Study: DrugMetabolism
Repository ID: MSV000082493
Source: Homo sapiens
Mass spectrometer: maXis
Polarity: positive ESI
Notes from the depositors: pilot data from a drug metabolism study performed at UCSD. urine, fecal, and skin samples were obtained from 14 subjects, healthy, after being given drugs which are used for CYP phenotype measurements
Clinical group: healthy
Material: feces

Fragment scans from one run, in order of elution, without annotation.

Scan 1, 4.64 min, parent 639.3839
89.0547 16; 133.0823 33; 155.0957 9; 165.0878 11; 166.0880 13; 177.1115 38; 188.0997 9; 199.1247 12;
221.1373 25; 243.1515 16; 247.2049 11; 265.1638 10; 291.2332 14; 628.3911 14; 636.3715 23; 636.9031 62;
637.4077 47; 639.3823 1000

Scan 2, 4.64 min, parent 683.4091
89.0547 17; 133.0855 28; 165.0888 10; 177.1098 21; 188.1017 13; 221.1370 22; 243.1493 14; 247.2079 12;
265.1646 18; 291.2318 23; 365.1389 14; 366.1382 16; 672.4151 10; 672.9185 12; 680.3989 19; 680.9285 86;
681.4324 48; 683.4074 1000

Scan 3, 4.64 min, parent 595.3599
89.0546 24; 102.0638 10; 133.0822 39; 144.0758 8; 155.0965 17; 165.0881 10; 177.1091 41; 199.1240 18;
221.1378 21; 243.1497 14; 247.2071 15; 291.2283 20; 584.3677 8; 584.8751 12; 592.3470 33; 592.8674 28;
593.3768 36; 595.3557 1000

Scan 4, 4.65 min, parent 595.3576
89.0542 22; 121.0602 11; 133.0820 39; 155.0969 12; 165.0871 11; 177.1100 34; 199.1240 13; 209.1134 10;
221.1369 18; 243.1502 15; 247.2049 9; 265.1623 9; 291.2316 15; 584.3622 11; 592.3471 33; 592.8763 53;
593.3795 41; 595.3560 1000

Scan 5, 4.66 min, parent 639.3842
89.0547 15; 131.0667 7; 133.0819 31; 144.0749 7; 155.0963 11; 165.0898 11; 177.1110 25; 210.1161 10;
221.1364 11; 243.1538 13; 291.2337 14; 451.2272 10; 565.3228 8; 628.8950 15; 636.3738 26; 636.8959 39;
637.4081 45; 639.3818 1000

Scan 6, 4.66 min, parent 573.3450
85.0959 12; 89.0544 21; 121.0622 10; 133.0831 40; 165.0904 13; 166.0884 10; 177.1106 33; 221.1364 17;
247.2054 12; 291.2328 14; 562.3453 12; 570.3342 35; 570.6656 12; 570.8510 28; 571.0039 17; 571.3373 25;
571.3654 20; 573.3432 1000

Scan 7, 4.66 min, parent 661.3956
89.0548 15; 133.0806 23; 144.0749 16; 177.1099 30; 188.1016 15; 221.1393 22; 265.1646 10; 291.2339 18;
365.1342 13; 587.3283 11; 628.3956 14; 650.8992 10; 658.3917 13; 658.7190 17; 658.9125 66; 659.0461 12;
659.4135 27; 661.3950 1000

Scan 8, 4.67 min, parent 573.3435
85.0972 12; 89.0547 26; 121.0605 16; 133.0823 48; 155.0980 10; 177.1117 28; 221.1373 14; 243.1507 10;
247.2066 11; 265.1604 13; 291.2338 16; 562.3527 12; 570.3334 35; 570.6700 31; 570.8440 31; 571.0010 28;
571.3666 33; 573.3434 1000

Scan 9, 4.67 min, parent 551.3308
85.0965 8; 89.0552 21; 121.0618 10; 131.0681 9; 133.0826 30; 146.0890 10; 155.0944 16; 165.0887 9;
177.1104 26; 199.1236 11; 221.1397 12; 247.2035 9; 540.3432 14; 540.8422 9; 548.3207 28; 548.8298 23;
549.3279 23; 551.3309 1000

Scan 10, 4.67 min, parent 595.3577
89.0551 29; 121.0610 8; 133.0829 51; 144.0750 8; 166.0907 14; 177.1116 17; 199.1213 17; 221.1384 15;
243.1533 8; 247.2038 14; 291.2308 21; 298.1730 8; 584.3660 16; 584.8632 12; 592.3444 27; 592.8831 31;
593.3790 33; 595.3561 1000

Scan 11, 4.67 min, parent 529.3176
85.0970 15; 89.0563 21; 133.0806 35; 147.0752 8; 177.1113 39; 188.1000 13; 221.1384 10; 247.2084 24;
291.2346 16; 455.2527 13; 518.3197 13; 526.3139 25; 526.6436 15; 526.8129 33; 526.9705 8; 527.3162 11;
527.3452 11; 529.3169 1000

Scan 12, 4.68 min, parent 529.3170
89.0534 22; 121.0614 19; 133.0835 30; 155.0976 11; 165.0867 9; 177.1093 50; 221.1391 11; 291.2316 11;
455.7505 11; 518.3250 22; 518.8256 12; 526.3082 31; 526.6446 28; 526.8101 22; 526.8418 15; 526.9775 25;
527.3377 22; 529.3162 1000

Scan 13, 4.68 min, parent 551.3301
85.0953 10; 89.0553 32; 121.0600 9; 133.0841 15; 144.0759 13; 165.0852 9; 166.0907 8; 175.1018 8;
177.1126 27; 199.1225 17; 247.2022 15; 254.1433 16; 540.8417 18; 548.3238 31; 548.8158 17; 548.8499 12;
549.3473 22; 551.3304 1000

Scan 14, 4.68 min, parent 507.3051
89.0567 13; 102.0637 10; 121.0628 15; 124.0745 8; 127.1452 9; 131.0643 8; 133.0828 31; 144.0738 8;
165.0912 12; 166.0909 9; 177.1054 18; 209.1088 12; 339.3031 9; 399.2527 9; 433.2467 11; 504.2961 17;
504.7961 25; 507.3034 1000

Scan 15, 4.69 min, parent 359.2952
109.1009 132; 135.1137 121; 145.0365 109; 149.1313 132; 163.0759 153; 177.1581 104; 179.0735 123; 181.1180 151;
191.1766 153; 223.1688 116; 249.1913 139; 259.2053 125; 263.1927 153; 289.2187 104; 323.2578 153; 341.2842 109;
342.2934 102; 359.2971 1000

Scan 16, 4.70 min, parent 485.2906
89.0552 12; 107.0627 14; 121.0625 20; 133.0850 22; 155.1004 9; 166.0871 10; 169.9188 10; 177.1112 17;
221.1382 16; 246.0399 9; 325.2030 11; 442.1913 11; 453.0713 11; 482.2855 31; 482.7838 16; 483.2892 15;
483.3266 12; 485.2914 1000

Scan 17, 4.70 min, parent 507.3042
89.0563 21; 133.0819 63; 149.0563 24; 155.0967 15; 165.0882 12; 177.1109 48; 188.1029 16; 232.1285 17;
247.2015 16; 291.2335 18; 305.2485 12; 339.2919 35; 476.2545 16; 496.3070 12; 504.2942 29; 504.8003 23;
505.3075 26; 507.3044 1000

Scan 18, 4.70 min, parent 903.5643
222.0960 8; 238.1321 12; 274.2237 12; 291.2251 8; 331.2745 8; 344.1078 8; 345.9612 8; 597.2231 9;
612.3348 8; 702.6057 8; 783.4421 10; 820.8665 10; 842.4239 12; 867.0288 8; 901.4383 8; 901.5553 13;
902.0050 13; 903.5641 1000

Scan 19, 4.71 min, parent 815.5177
133.0807 10; 144.0722 8; 157.0812 8; 305.2437 9; 356.2013 7; 381.1583 9; 467.1442 8; 483.2299 8;
515.2423 10; 572.2619 8; 729.4067 9; 774.9627 8; 789.4976 21; 811.5480 18; 812.9683 8; 813.5195 9;
813.5574 8; 815.5112 1000

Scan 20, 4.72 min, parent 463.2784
131.0461 20; 133.0805 41; 199.1198 21; 245.2623 26; 248.2121 22; 346.1957 22; 357.2794 23; 384.2584 24;
388.8655 26; 389.2121 36; 403.2301 20; 438.1839 22; 442.1097 23; 460.2734 84; 460.7676 43; 461.2811 45;
461.7763 23; 463.2787 1000

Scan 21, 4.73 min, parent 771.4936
147.0764 8; 165.0884 9; 203.0695 8; 257.1147 12; 267.8256 8; 337.1042 16; 403.1880 10; 428.8783 9;
454.2081 10; 490.2533 9; 698.3585 9; 709.3658 9; 736.4539 11; 753.4365 10; 768.4993 24; 769.3640 39;
769.4535 8; 771.4858 1000

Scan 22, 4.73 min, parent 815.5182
144.0637 16; 317.7068 16; 319.2238 31; 385.1889 12; 395.2556 14; 411.2658 18; 471.6661 14; 472.2381 12;
495.7793 14; 595.3523 15; 640.3954 15; 717.1058 14; 785.8254 12; 812.4565 12; 812.5202 25; 813.5081 21;
813.5652 13; 815.5101 1000

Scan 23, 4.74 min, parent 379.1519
80.9466 28; 81.0654 32; 175.1413 32; 190.1241 28; 215.0236 31; 243.0920 21; 290.0999 57; 319.2392 40;
341.2057 105; 350.1963 24; 359.2444 35; 359.2734 39; 362.3017 29; 375.2248 36; 377.1989 35; 377.2567 35;
379.1527 1000

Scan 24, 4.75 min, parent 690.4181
85.0967 21; 133.0851 45; 177.1122 32; 191.1064 23; 210.1190 22; 254.1489 20; 265.1603 28; 298.1692 22;
319.2189 41; 320.1678 24; 337.1042 38; 376.2577 35; 379.1524 159; 509.3379 22; 687.4219 27; 687.9451 44;
688.4218 46; 690.4163 1000

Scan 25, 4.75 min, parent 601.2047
133.0843 10; 232.1320 11; 233.0777 22; 243.1450 11; 265.1659 16; 267.1192 10; 296.7013 9; 341.3033 11;
381.0937 58; 382.0956 11; 479.1761 16; 521.2947 10; 532.3283 10; 597.3998 9; 597.8941 9; 598.4120 14;
599.3670 29; 601.2055 1000

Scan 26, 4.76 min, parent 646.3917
124.0777 63; 231.2010 38; 243.1497 34; 259.1477 47; 287.6818 32; 337.1066 163; 427.3701 35; 451.2498 33;
485.4153 42; 569.1862 40; 612.0943 48; 615.2745 38; 625.3398 32; 627.4791 32; 641.3640 35; 644.0204 57;
644.4109 50; 646.3936 1000

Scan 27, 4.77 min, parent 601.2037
133.0847 9; 177.1139 7; 227.2010 10; 233.0768 27; 247.2414 15; 261.1075 12; 265.2521 26; 266.2535 7;
283.2629 113; 284.2648 23; 301.1571 7; 365.1355 11; 381.0947 35; 382.1028 11; 479.1667 36; 480.1764 7;
599.3554 10; 601.2045 1000

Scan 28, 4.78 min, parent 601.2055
143.1072 14; 163.1419 14; 167.1424 15; 177.1099 14; 185.1486 19; 221.1395 14; 227.8110 10; 233.0772 33;
265.2505 63; 266.2587 16; 283.2635 288; 284.2683 42; 285.2698 16; 381.0931 65; 479.1644 18; 599.3622 14;
599.3894 16; 601.2054 1000

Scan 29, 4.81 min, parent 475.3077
85.0943 19; 89.0520 23; 124.0780 16; 133.0843 54; 144.0740 9; 177.1124 52; 221.1351 12; 373.2134 28;
405.2043 9; 455.3314 13; 464.3142 14; 466.8397 10; 472.1897 11; 472.2994 12; 472.8031 40; 473.2986 21;
473.3489 43; 475.3068 1000

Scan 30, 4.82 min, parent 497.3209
89.0565 19; 124.0758 17; 133.0822 51; 146.0895 21; 155.0069 125; 155.0972 24; 173.0172 40; 177.1125 38;
210.1129 16; 229.0449 60; 337.6805 13; 362.2387 13; 469.3583 14; 494.3109 27; 494.8169 15; 495.2755 12;
495.3138 29; 497.3197 1000

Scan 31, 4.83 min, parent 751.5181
133.0854 10; 748.4225 7; 748.5843 9; 749.4934 16; 751.5173 1000

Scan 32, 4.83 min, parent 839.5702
835.4902 7; 835.5964 10; 837.0314 11; 837.4150 8; 837.5017 5; 837.5538 25; 839.5704 1000

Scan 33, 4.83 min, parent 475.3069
89.0536 34; 133.0809 23; 144.0713 10; 177.1162 15; 188.1044 18; 199.1264 10; 221.1395 18; 231.1076 9;
373.2112 14; 464.3136 9; 472.1807 9; 472.2988 15; 472.3283 11; 472.8006 20; 472.8309 12; 473.2967 13;
473.3424 30; 475.3049 1000

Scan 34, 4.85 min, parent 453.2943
89.0552 15; 124.0802 9; 133.0829 46; 168.1058 8; 177.1074 14; 199.1213 8; 241.2172 9; 251.1275 10;
261.0750 8; 273.2264 9; 343.1862 8; 362.7189 8; 385.1809 24; 411.2862 9; 424.2992 11; 443.3016 8;
450.7842 20; 453.2919 1000

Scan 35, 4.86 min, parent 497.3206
85.0973 12; 89.0559 12; 97.0968 11; 98.9759 14; 133.0820 39; 155.0077 71; 155.0974 10; 166.0887 15;
173.0165 35; 177.1142 17; 229.0460 51; 247.0553 11; 395.2464 9; 486.3238 13; 494.3024 16; 494.8083 28;
495.3078 43; 497.3195 1000

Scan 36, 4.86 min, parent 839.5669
385.1791 5; 516.3262 7; 818.6008 6; 835.5859 6; 836.6237 18; 837.5610 19; 839.5680 1000

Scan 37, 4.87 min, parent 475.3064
89.0546 20; 99.1140 6; 133.0817 32; 164.1086 7; 177.1107 35; 188.0967 7; 221.1366 9; 232.1237 10;
233.1730 9; 251.0775 6; 301.2103 6; 373.2151 12; 454.1619 7; 464.3162 13; 472.2953 9; 472.8026 24;
473.3167 19; 475.3069 1000

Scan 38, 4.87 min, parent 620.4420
245.9370 17; 287.9448 14; 321.2386 330; 322.2416 54; 415.9749 14; 475.9933 17; 477.9919 27; 540.0020 100;
558.0211 29; 617.4216 26; 620.4414 1000

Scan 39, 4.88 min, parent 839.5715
501.2516 5; 818.5922 6; 835.6157 13; 836.6256 7; 839.5701 1000

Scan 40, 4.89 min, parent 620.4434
321.2396 88; 322.2422 20; 477.9876 26; 540.0020 57; 558.0184 32; 620.4425 1000

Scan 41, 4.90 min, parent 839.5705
835.6187 15; 836.6255 6; 839.5698 1000

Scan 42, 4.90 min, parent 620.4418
321.2391 33; 393.9695 16; 475.9936 17; 477.9924 17; 540.0040 64; 558.0136 18; 620.4430 1000

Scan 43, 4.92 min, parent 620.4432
325.1989 22; 540.0046 26; 620.4424 1000

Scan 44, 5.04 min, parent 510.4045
85.0976 119; 89.0555 627; 113.1289 103; 117.0876 124; 127.1459 60; 133.0834 1000; 177.1112 423; 178.1142 71;
183.2128 100; 221.1389 176; 227.2345 117; 239.1483 221; 272.2613 67; 283.1758 137; 327.2009 490; 328.2025 154;
429.2860 46; 510.4084 160

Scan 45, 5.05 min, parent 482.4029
85.0965 37; 89.0568 108; 107.0631 37; 111.1142 37; 131.0677 35; 133.0815 189; 177.1105 242; 178.1164 55;
183.2139 50; 221.1402 44; 265.1636 41; 283.1747 347; 284.1750 58; 421.3423 90; 422.3575 83; 465.3802 1000;
466.3865 238; 479.3092 43

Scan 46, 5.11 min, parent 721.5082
219.9983 12; 239.1384 16; 261.1100 15; 263.1269 18; 338.1034 13; 355.2786 13; 423.1673 14; 463.2038 12;
591.4064 14; 603.1490 15; 634.8662 12; 691.7213 13; 718.4785 18; 719.4149 12; 719.4520 15; 719.4828 27;
719.7155 16; 721.5057 1000

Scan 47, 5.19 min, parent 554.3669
89.0554 43; 198.9770 59; 220.2000 46; 226.9423 53; 233.1781 50; 264.0954 59; 292.1055 46; 337.1035 41;
492.0445 48; 521.4498 62; 530.2950 43; 533.4470 50; 546.5134 52; 551.6317 208; 551.9905 50; 552.2761 44;
552.7776 41; 554.3716 1000

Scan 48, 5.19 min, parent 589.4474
124.0745 589; 294.2115 410; 297.2620 429; 308.1584 464; 337.1049 1000; 409.3463 714; 457.3201 500; 465.3440 607;
531.3005 410; 532.0637 625; 532.3170 410; 549.1359 410; 563.8547 536; 568.4210 429; 586.0226 482; 586.3601 446;
587.2916 732; 587.5553 571

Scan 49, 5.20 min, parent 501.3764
155.1429 11; 172.0271 9; 197.0603 12; 207.1058 11; 215.1897 13; 240.2610 8; 250.2076 9; 260.1330 11;
315.1791 9; 383.2076 8; 431.1757 8; 453.7810 8; 476.5690 11; 481.3833 8; 498.3412 21; 499.2631 19;
499.3723 191; 501.3761 1000

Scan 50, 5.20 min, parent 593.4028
151.1173 84; 164.1076 56; 203.0508 61; 262.1452 77; 263.2384 61; 297.1458 68; 333.0714 61; 343.9088 61;
385.3161 82; 397.4095 58; 518.3246 72; 557.4769 93; 589.4290 121; 590.4296 767; 591.3866 179; 591.4333 259;
591.8948 75; 593.3998 1000

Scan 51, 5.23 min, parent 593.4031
226.0952 35; 299.1429 33; 337.1048 33; 393.3657 34; 411.1479 32; 411.3620 1000; 412.3669 295; 413.3678 55;
429.3733 144; 430.3690 48; 471.3929 34; 518.8308 37; 590.4315 362; 590.4799 62; 590.8636 31; 591.2985 68;
591.4052 128; 593.4012 593

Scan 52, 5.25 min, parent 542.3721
115.0749 569; 159.0998 627; 173.1105 1000; 211.0471 549; 229.0440 569; 249.1710 706; 293.2132 863; 311.1816 549;
354.0946 627; 367.3323 608; 383.3372 726; 393.1308 549; 410.3385 608; 411.0280 569; 509.3685 549; 538.8645 647;
539.3713 608; 540.4080 686

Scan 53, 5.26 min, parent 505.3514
81.0387 38; 133.0772 27; 135.1192 28; 142.0249 26; 163.1475 51; 166.0952 32; 223.0904 29; 225.1104 43;
287.1797 38; 293.1809 29; 467.3437 33; 485.3197 31; 489.3476 33; 501.3889 28; 502.3801 156; 502.4378 37;
503.3863 55; 505.3518 1000

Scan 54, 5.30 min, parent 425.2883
139.0332 17; 143.0674 25; 145.0980 31; 165.0822 13; 180.9865 33; 189.1199 19; 195.1695 25; 213.1608 13;
227.1118 17; 254.9592 15; 267.1685 19; 299.1830 13; 315.2459 14; 337.2869 14; 379.3445 14; 381.3200 16;
423.2545 14; 425.2896 1000

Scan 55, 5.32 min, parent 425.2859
177.1270 55; 180.9870 41; 203.1707 49; 215.1504 53; 217.0381 39; 217.1202 55; 241.1826 48; 249.2550 49;
285.2965 39; 299.2022 49; 345.1320 41; 347.3134 41; 365.1389 72; 385.1433 41; 409.3279 49; 411.3587 83;
423.2483 42; 425.2860 1000

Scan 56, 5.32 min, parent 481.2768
133.0810 64; 134.0876 82; 187.1415 59; 205.0115 62; 215.1339 64; 221.1140 52; 343.0866 57; 397.3598 72;
401.3362 57; 423.2125 57; 443.3389 200; 461.3607 69; 462.3702 69; 465.2417 62; 479.2643 166; 479.3589 146;
479.4003 62; 481.2764 1000

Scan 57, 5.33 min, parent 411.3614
123.1154 172; 125.1348 207; 171.1136 200; 175.1481 386; 176.1530 193; 177.1644 310; 189.1570 248; 193.1601 234;
215.1815 172; 217.2031 241; 219.1708 365; 229.1922 303; 257.2284 276; 261.2735 193; 271.2487 179; 324.2754 166;
341.3084 179; 411.3668 1000

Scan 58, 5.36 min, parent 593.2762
89.0181 50; 99.0026 43; 108.0823 38; 175.1301 54; 180.9820 38; 192.1758 35; 204.1482 40; 302.3194 39;
437.7751 43; 452.2470 47; 457.3441 40; 476.2509 40; 532.9839 51; 533.2683 39; 590.3207 81; 590.3642 51;
591.3992 58; 593.2791 1000

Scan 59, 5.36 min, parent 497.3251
75.0403 260; 95.0791 185; 155.0076 1000; 173.0194 723; 229.0505 504; 230.0562 244; 233.1947 244; 271.1031 185;
275.9387 210; 286.1953 219; 327.2105 219; 381.2668 597; 437.3377 193; 451.3230 294; 478.2948 202; 495.2431 244;
495.3639 319; 497.3247 899

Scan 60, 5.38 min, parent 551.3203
165.0468 15; 291.1318 16; 316.2098 20; 361.1420 24; 375.2205 16; 449.2450 32; 452.2361 15; 477.2526 40;
481.2407 15; 495.2056 14; 495.2704 27; 518.3956 14; 529.0118 14; 531.3583 21; 532.4407 22; 549.3027 62;
549.3677 21; 551.3182 1000
